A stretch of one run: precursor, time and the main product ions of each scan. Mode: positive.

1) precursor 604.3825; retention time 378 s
Very strong [over 50%]: [604.382]
Medium [4 to 15%]: [548.320 / 602.366]
Weak [up to 4%]: [474.246 / 492.258 / 546.307 / 549.325]

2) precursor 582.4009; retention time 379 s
Very strong [over 50%]: [230.119 / 232.134 / 276.125 / 322.131]
Strong [15 to 50%]: [169.051 / 179.035 / 202.124 / 204.139 / 231.121 / 248.129 / 258.112 / 277.131 / 294.135 / 302.103 / 304.118]
Medium [4 to 15%]: [203.107 / 220.135 / 323.142]

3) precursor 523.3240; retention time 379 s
Very strong [over 50%]: [521.309]
Medium [4 to 15%]: [465.247 / 523.320]

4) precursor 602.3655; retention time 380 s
Very strong [over 50%]: [602.366]
Medium [4 to 15%]: [123.041 / 353.176 / 546.304]
Weak [up to 4%]: [137.059 / 179.068 / 181.085 / 195.099 / 197.080 / 209.080 / 221.116 / 251.109 / 267.120 / 279.157 / 283.115 / 329.158 / 547.309 / 548.312]

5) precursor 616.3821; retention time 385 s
Very strong [over 50%]: [616.382]
Strong [15 to 50%]: [306.280 / 562.334]
Medium [4 to 15%]: [123.043 / 137.058 / 181.087 / 209.076 / 223.094 / 237.110 / 246.150 / 255.121 / 313.161 / 329.160 / 335.219 / 560.322 / 563.342 / 613.439 / 614.448]

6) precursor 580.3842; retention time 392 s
Very strong [over 50%]: [580.387]
Strong [15 to 50%]: [302.177 / 348.182 / 362.234 / 404.242 / 478.317]
Medium [4 to 15%]: [123.042 / 137.058 / 209.078 / 223.095 / 246.115 / 295.150 / 330.173 / 376.253 / 405.245 / 422.256 / 479.322 / 524.323]

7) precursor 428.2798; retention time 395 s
Very strong [over 50%]: [152.035]
Strong [15 to 50%]: [368.259]
Medium [4 to 15%]: [153.038 / 154.050 / 159.117 / 170.045 / 215.180 / 369.262 / 396.254]

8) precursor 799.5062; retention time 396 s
Very strong [over 50%]: [799.506]
Strong [15 to 50%]: [407.241 / 488.298]
Medium [4 to 15%]: [123.044 / 279.156 / 408.243 / 489.300 / 663.408 / 664.411]
Weak [up to 4%]: [137.057 / 151.074 / 193.084 / 195.101 / 197.079 / 209.079 / 219.124 / 255.123 / 267.122]

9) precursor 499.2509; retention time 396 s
Very strong [over 50%]: [123.043 / 137.058 / 179.104 / 181.084 / 209.078 / 235.133 / 237.110 / 255.124]
Strong [15 to 50%]: [138.063 / 163.074 / 179.069 / 183.064 / 195.100 / 197.080 / 223.093 / 295.153 / 309.172 / 367.180]

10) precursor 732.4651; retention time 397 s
Very strong [over 50%]: [732.465]
Medium [4 to 15%]: [676.402 / 730.450]
Weak [up to 4%]: [236.151 / 474.378 / 498.380 / 602.330 / 674.390 / 677.405]

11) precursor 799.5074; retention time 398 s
Very strong [over 50%]: [799.505]
Strong [15 to 50%]: [123.042 / 181.083 / 197.079 / 209.079 / 255.121 / 407.239 / 488.295]
Medium [4 to 15%]: [184.074 / 195.101 / 237.108 / 253.105 / 253.142 / 267.120 / 281.136 / 367.177 / 663.410 / 733.478]

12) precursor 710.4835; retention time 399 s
Very strong [over 50%]: [284.129 / 286.145 / 302.140 / 330.135 / 348.145 / 376.140 / 386.197]
Strong [15 to 50%]: [256.134 / 304.155 / 312.126 / 314.140 / 331.137 / 332.151 / 358.129 / 377.144 / 394.149 / 404.207 / 450.213]

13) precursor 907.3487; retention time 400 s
Very strong [over 50%]: [907.347]
Weak [up to 4%]: [121.062 / 123.040 / 137.057 / 197.080 / 209.081 / 237.113 / 269.138 / 283.117 / 295.150 / 335.184 / 407.242 / 488.312 / 515.198 / 651.412 / 652.412 / 887.380 / 905.452]

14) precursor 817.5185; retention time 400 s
Very strong [over 50%]: [817.520]
Medium [4 to 15%]: [123.042 / 181.085 / 197.083 / 209.077 / 223.093 / 237.112 / 255.117 / 387.198 / 814.516]
Weak [up to 4%]: [137.058 / 195.102 / 253.139 / 267.122 / 295.151 / 381.187 / 399.197 / 459.224]

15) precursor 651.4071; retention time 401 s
Very strong [over 50%]: [651.407]
Strong [15 to 50%]: [649.391]
Medium [4 to 15%]: [123.045 / 237.109 / 295.151 / 593.332 / 595.341]
Weak [up to 4%]: [181.085 / 193.085 / 209.076 / 235.131 / 253.104 / 255.121 / 279.158 / 307.153 / 329.160 / 521.277 / 596.351]

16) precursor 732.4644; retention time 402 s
Very strong [over 50%]: [732.465]
Strong [15 to 50%]: [730.449]
Medium [4 to 15%]: [123.042 / 137.057 / 237.111 / 255.122 / 474.379 / 676.405 / 729.458]
Weak [up to 4%]: [181.085 / 195.101 / 209.079 / 223.094 / 279.160 / 329.156 / 387.197 / 399.203 / 498.382]

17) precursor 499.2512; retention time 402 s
Very strong [over 50%]: [123.042 / 181.083 / 237.111]
Strong [15 to 50%]: [121.064 / 125.021 / 137.057 / 179.068 / 179.103 / 193.084 / 195.099 / 197.081 / 209.080 / 235.131 / 251.126 / 255.118 / 267.120 / 295.154 / 309.172]

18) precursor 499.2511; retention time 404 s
Very strong [over 50%]: [123.042 / 179.104 / 181.087 / 195.100 / 223.093 / 237.109 / 255.122 / 295.154]
Strong [15 to 50%]: [121.064 / 179.069 / 197.078 / 209.079 / 251.127 / 253.112 / 267.122 / 497.236 / 497.263 / 499.257]

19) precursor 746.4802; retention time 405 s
Very strong [over 50%]: [744.465 / 746.481]
Medium [4 to 15%]: [688.400 / 690.415]
Weak [up to 4%]: [123.041 / 197.080 / 209.080 / 691.420]

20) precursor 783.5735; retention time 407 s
Very strong [over 50%]: [393.299 / 413.267]
Strong [15 to 50%]: [394.300]
Medium [4 to 15%]: [123.042 / 137.056 / 177.088 / 181.084 / 184.072 / 193.084 / 197.079 / 223.094 / 237.112 / 265.141 / 309.133 / 329.160 / 351.181 / 385.183 / 414.265]

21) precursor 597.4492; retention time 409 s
Very strong [over 50%]: [579.438 / 597.449]
Strong [15 to 50%]: [301.214 / 319.226 / 580.444]
Medium [4 to 15%]: [123.043 / 137.059 / 179.070 / 181.084 / 183.064 / 209.079 / 223.095 / 237.112 / 295.154 / 302.220 / 306.279 / 329.156 / 581.450]

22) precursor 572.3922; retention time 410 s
Very strong [over 50%]: [572.394]
Strong [15 to 50%]: [123.043 / 248.128 / 255.121 / 266.140 / 400.248 / 460.266 / 512.370]
Medium [4 to 15%]: [137.057 / 181.085 / 195.100 / 197.080 / 202.123 / 209.079 / 237.109 / 253.140 / 267.123 / 329.157]

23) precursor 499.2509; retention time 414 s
Very strong [over 50%]: [123.041 / 137.059 / 177.087 / 181.085 / 209.080 / 235.133 / 237.111 / 251.126 / 255.120]
Strong [15 to 50%]: [179.070 / 193.084 / 195.098 / 197.079 / 223.093 / 267.120 / 295.152 / 369.192 / 499.250]

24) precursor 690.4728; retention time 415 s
Very strong [over 50%]: [123.043 / 197.076 / 255.120 / 329.160 / 385.183]
Strong [15 to 50%]: [137.058 / 179.067 / 181.083 / 193.086 / 195.100 / 209.078 / 237.112 / 295.152 / 311.144 / 387.206 / 687.473 / 687.514 / 687.556]

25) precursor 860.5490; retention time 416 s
Very strong [over 50%]: [860.549]
Medium [4 to 15%]: [858.532]
Weak [up to 4%]: [123.042 / 804.487 / 805.491]

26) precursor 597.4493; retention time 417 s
Very strong [over 50%]: [123.043 / 317.210 / 597.449]
Strong [15 to 50%]: [137.059 / 179.070 / 181.084 / 195.099 / 209.079 / 221.116 / 223.096 / 237.112 / 253.143 / 295.153 / 311.149 / 318.214 / 329.158 / 341.160 / 595.427]

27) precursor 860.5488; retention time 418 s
Very strong [over 50%]: [860.548]
Strong [15 to 50%]: [858.532]
Weak [up to 4%]: [804.486 / 805.487]

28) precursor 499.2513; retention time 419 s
Very strong [over 50%]: [123.042 / 181.084 / 237.110]
Strong [15 to 50%]: [137.057 / 164.083 / 179.069 / 183.063 / 193.083 / 197.078 / 209.079 / 223.096 / 251.128 / 253.107 / 255.118 / 293.136 / 295.153 / 497.272 / 499.251]

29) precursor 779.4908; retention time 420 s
Very strong [over 50%]: [779.491]
Strong [15 to 50%]: [777.475]
Medium [4 to 15%]: [723.430]
Weak [up to 4%]: [181.086 / 209.077 / 255.122 / 721.413 / 724.433]

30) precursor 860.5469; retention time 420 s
Very strong [over 50%]: [860.547]
Strong [15 to 50%]: [858.532]
Medium [4 to 15%]: [123.043 / 415.177 / 471.238 / 527.302]
Weak [up to 4%]: [137.058 / 181.085 / 195.101 / 197.079 / 209.079 / 211.094 / 253.103 / 255.123 / 416.178 / 528.304 / 563.223 / 804.488]

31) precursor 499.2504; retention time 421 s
Very strong [over 50%]: [123.041 / 137.059 / 181.084 / 195.102 / 237.110]
Strong [15 to 50%]: [121.064 / 177.089 / 179.069 / 193.083 / 197.077 / 209.078 / 223.095 / 251.126 / 255.119 / 267.120 / 269.140 / 295.153 / 499.256]

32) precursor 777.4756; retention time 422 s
Very strong [over 50%]: [777.475]
Medium [4 to 15%]: [721.413]
Weak [up to 4%]: [123.044 / 137.057 / 181.085 / 195.098 / 197.079 / 209.080 / 237.110 / 255.121 / 279.156 / 329.159 / 647.337 / 722.415 / 723.426 / 724.432 / 774.515 / 775.510]

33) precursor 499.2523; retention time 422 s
Very strong [over 50%]: [123.042 / 137.059 / 181.084 / 197.079 / 237.111 / 251.125 / 253.104 / 255.121]
Strong [15 to 50%]: [121.064 / 123.080 / 179.105 / 193.086 / 195.099 / 209.079 / 253.141 / 267.124 / 295.154 / 369.186]

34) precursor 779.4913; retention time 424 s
Very strong [over 50%]: [779.492]
Medium [4 to 15%]: [723.430 / 777.482]
Weak [up to 4%]: [123.043 / 137.059 / 181.086 / 197.082 / 209.078 / 211.096 / 255.124 / 267.125 / 329.159 / 341.160 / 403.193 / 415.195 / 724.436 / 777.402 / 777.577]

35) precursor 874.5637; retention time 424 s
Very strong [over 50%]: [872.549 / 874.563]

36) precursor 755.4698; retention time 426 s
Very strong [over 50%]: [755.471]
Medium [4 to 15%]: [123.042 / 181.085 / 209.082 / 329.159 / 699.407]
Weak [up to 4%]: [137.058 / 195.100 / 197.081 / 211.094 / 221.116 / 237.111 / 251.125 / 255.122 / 267.123 / 313.164 / 399.195 / 753.450]

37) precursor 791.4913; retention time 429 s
Very strong [over 50%]: [791.491]
Medium [4 to 15%]: [735.428]
Weak [up to 4%]: [123.041 / 255.120 / 661.355 / 736.431 / 788.532]

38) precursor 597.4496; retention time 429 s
Very strong [over 50%]: [319.226 / 597.450]
Strong [15 to 50%]: [123.042 / 320.229]
Medium [4 to 15%]: [137.058 / 181.084 / 195.100 / 197.081 / 209.080 / 223.095 / 237.109 / 253.105 / 253.140 / 295.153 / 309.134 / 325.161 / 337.162 / 341.156]

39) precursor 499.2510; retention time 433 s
Very strong [over 50%]: [123.042 / 137.058 / 181.082 / 195.100 / 237.112 / 255.118 / 295.153]
Strong [15 to 50%]: [121.062 / 163.073 / 179.069 / 183.062 / 193.084 / 197.080 / 221.115 / 235.130 / 253.141 / 309.168 / 325.166]

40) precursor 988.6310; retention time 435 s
Very strong [over 50%]: [988.631]
Medium [4 to 15%]: [986.614]
Weak [up to 4%]: [123.041 / 123.080 / 137.058 / 195.099 / 197.078 / 209.078 / 211.096 / 225.074 / 237.114 / 253.108 / 255.125 / 499.254 / 930.555 / 932.567 / 933.558]

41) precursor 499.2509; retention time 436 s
Very strong [over 50%]: [123.042 / 181.084]
Strong [15 to 50%]: [137.058 / 177.089 / 179.105 / 193.085 / 195.101 / 197.080 / 209.082 / 221.114 / 223.097 / 237.111 / 251.092 / 251.126 / 255.121 / 267.118 / 295.151 / 499.255]

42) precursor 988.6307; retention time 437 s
Very strong [over 50%]: [988.631]
Strong [15 to 50%]: [986.616]
Weak [up to 4%]: [123.042 / 197.080 / 932.567 / 933.581]

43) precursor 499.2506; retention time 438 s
Very strong [over 50%]: [123.042 / 181.083 / 209.081 / 237.111 / 255.121]
Strong [15 to 50%]: [121.064 / 137.058 / 177.090 / 179.070 / 193.087 / 195.099 / 197.080 / 251.123 / 253.105 / 293.137 / 295.152 / 297.129 / 309.169]

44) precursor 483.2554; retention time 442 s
Very strong [over 50%]: [123.042 / 181.084 / 223.095 / 237.111]
Strong [15 to 50%]: [121.062 / 137.058 / 163.074 / 179.108 / 193.082 / 195.100 / 197.079 / 209.079 / 255.122 / 277.140 / 295.153 / 351.184 / 481.246 / 483.260]

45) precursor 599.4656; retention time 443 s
Very strong [over 50%]: [599.466]
Strong [15 to 50%]: [321.242]
Medium [4 to 15%]: [123.042 / 137.058 / 181.083 / 195.100 / 237.110 / 322.245 / 329.158]
Weak [up to 4%]: [179.069 / 209.079 / 223.096 / 251.125 / 253.108 / 255.120 / 267.122 / 295.151 / 597.447]

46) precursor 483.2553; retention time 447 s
Very strong [over 50%]: [123.042 / 137.058 / 181.084 / 209.079 / 237.110]
Strong [15 to 50%]: [122.100 / 179.069 / 183.067 / 193.086 / 195.100 / 221.117 / 223.094 / 235.132 / 251.128 / 277.142 / 295.154 / 351.177 / 483.252]

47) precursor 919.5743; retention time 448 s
Very strong [over 50%]: [919.574]
Weak [up to 4%]: [123.042 / 137.059 / 181.083 / 209.079 / 255.119 / 517.265 / 863.515 / 864.514]

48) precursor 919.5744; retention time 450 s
Very strong [over 50%]: [919.575]
Weak [up to 4%]: [123.043 / 137.059 / 181.085 / 195.099 / 197.083 / 209.081 / 255.123 / 266.151 / 407.242 / 473.232 / 517.262 / 863.509 / 864.510 / 865.513 / 916.606 / 917.445 / 917.606]

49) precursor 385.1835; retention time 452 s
Very strong [over 50%]: [255.121]
Strong [15 to 50%]: [121.063 / 123.041 / 137.059 / 179.069 / 181.083 / 183.063 / 237.110]
Medium [4 to 15%]: [124.047 / 125.020 / 138.065 / 164.082 / 165.054 / 179.103 / 197.081 / 209.081 / 253.104 / 385.187]

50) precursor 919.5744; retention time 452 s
Very strong [over 50%]: [919.575]
Weak [up to 4%]: [123.044 / 137.057 / 181.086 / 193.085 / 195.096 / 197.082 / 251.125 / 255.120 / 311.142 / 367.208 / 387.202 / 457.225 / 459.223 / 517.259 / 863.509 / 864.519 / 916.618]

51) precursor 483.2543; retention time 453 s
Very strong [over 50%]: [123.043]
Strong [15 to 50%]: [137.059 / 179.069 / 179.106 / 181.084 / 183.063 / 193.084 / 195.100 / 209.081 / 223.094 / 235.097 / 235.132 / 237.109 / 251.128 / 291.155 / 295.153 / 353.193 / 483.257]

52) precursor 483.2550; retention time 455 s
Very strong [over 50%]: [123.043 / 181.084 / 237.110]
Strong [15 to 50%]: [121.063 / 137.058 / 179.067 / 183.065 / 193.086 / 195.099 / 209.079 / 223.095 / 235.132 / 251.128 / 255.122 / 277.140 / 293.135 / 295.153 / 481.250]

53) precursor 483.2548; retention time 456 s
Very strong [over 50%]: [123.042 / 181.083 / 223.098 / 237.112]
Strong [15 to 50%]: [121.063 / 122.098 / 179.105 / 183.064 / 195.101 / 209.079 / 235.132 / 251.127 / 255.123 / 267.124 / 291.158 / 295.150 / 481.251 / 483.260]

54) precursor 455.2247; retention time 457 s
Very strong [over 50%]: [121.064 / 123.041 / 137.058 / 187.035 / 193.083 / 209.081 / 223.093 / 267.123 / 325.164 / 455.221]
Strong [15 to 50%]: [181.086 / 183.063 / 195.102 / 211.095 / 237.111 / 251.094 / 293.136 / 295.152]

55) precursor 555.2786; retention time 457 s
Very strong [over 50%]: [123.042 / 181.084 / 237.111]
Strong [15 to 50%]: [122.098 / 137.057 / 193.085 / 195.101 / 197.080 / 209.079 / 223.096 / 235.133 / 251.126 / 253.107 / 253.141 / 255.124 / 295.114 / 295.151 / 311.152]

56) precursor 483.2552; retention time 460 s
Very strong [over 50%]: [123.042 / 237.111]
Strong [15 to 50%]: [121.062 / 122.098 / 137.058 / 179.068 / 181.085 / 183.063 / 193.084 / 195.102 / 209.080 / 221.116 / 223.095 / 235.133 / 251.126 / 255.120 / 295.152 / 481.275]

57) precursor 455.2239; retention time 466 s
Very strong [over 50%]: [123.042 / 209.080]
Strong [15 to 50%]: [121.062 / 137.058 / 181.084 / 193.083 / 195.100 / 197.078 / 207.100 / 223.097 / 237.113 / 251.124 / 255.122 / 267.119 / 295.153 / 325.164 / 453.241 / 455.229]

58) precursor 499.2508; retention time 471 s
Very strong [over 50%]: [123.042 / 137.058 / 181.084 / 195.100 / 209.079 / 237.113]
Strong [15 to 50%]: [121.064 / 177.090 / 179.069 / 193.084 / 235.130 / 239.126 / 253.106 / 253.143 / 255.120 / 267.125 / 295.152 / 499.256]

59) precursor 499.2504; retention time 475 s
Very strong [over 50%]: [123.041 / 181.084 / 237.111 / 255.120]
Strong [15 to 50%]: [121.063 / 137.058 / 179.070 / 179.103 / 193.086 / 195.099 / 197.078 / 209.080 / 223.095 / 251.090 / 253.107 / 311.148 / 325.163 / 499.244]

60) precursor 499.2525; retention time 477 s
Very strong [over 50%]: [123.042 / 181.084 / 237.110]
Strong [15 to 50%]: [137.059 / 163.074 / 179.068 / 183.064 / 195.100 / 197.079 / 209.080 / 223.095 / 239.124 / 253.107 / 255.122 / 267.121 / 497.246 / 497.274 / 499.250]

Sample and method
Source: Ochroconis constricta
Acquired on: impact HD
Preparation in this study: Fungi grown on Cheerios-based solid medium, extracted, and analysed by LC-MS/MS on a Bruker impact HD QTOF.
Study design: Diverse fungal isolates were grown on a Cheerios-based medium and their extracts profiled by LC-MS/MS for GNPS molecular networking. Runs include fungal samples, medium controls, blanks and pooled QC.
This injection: medium: Cheerios-based medium; material: fungal culture extract
Title: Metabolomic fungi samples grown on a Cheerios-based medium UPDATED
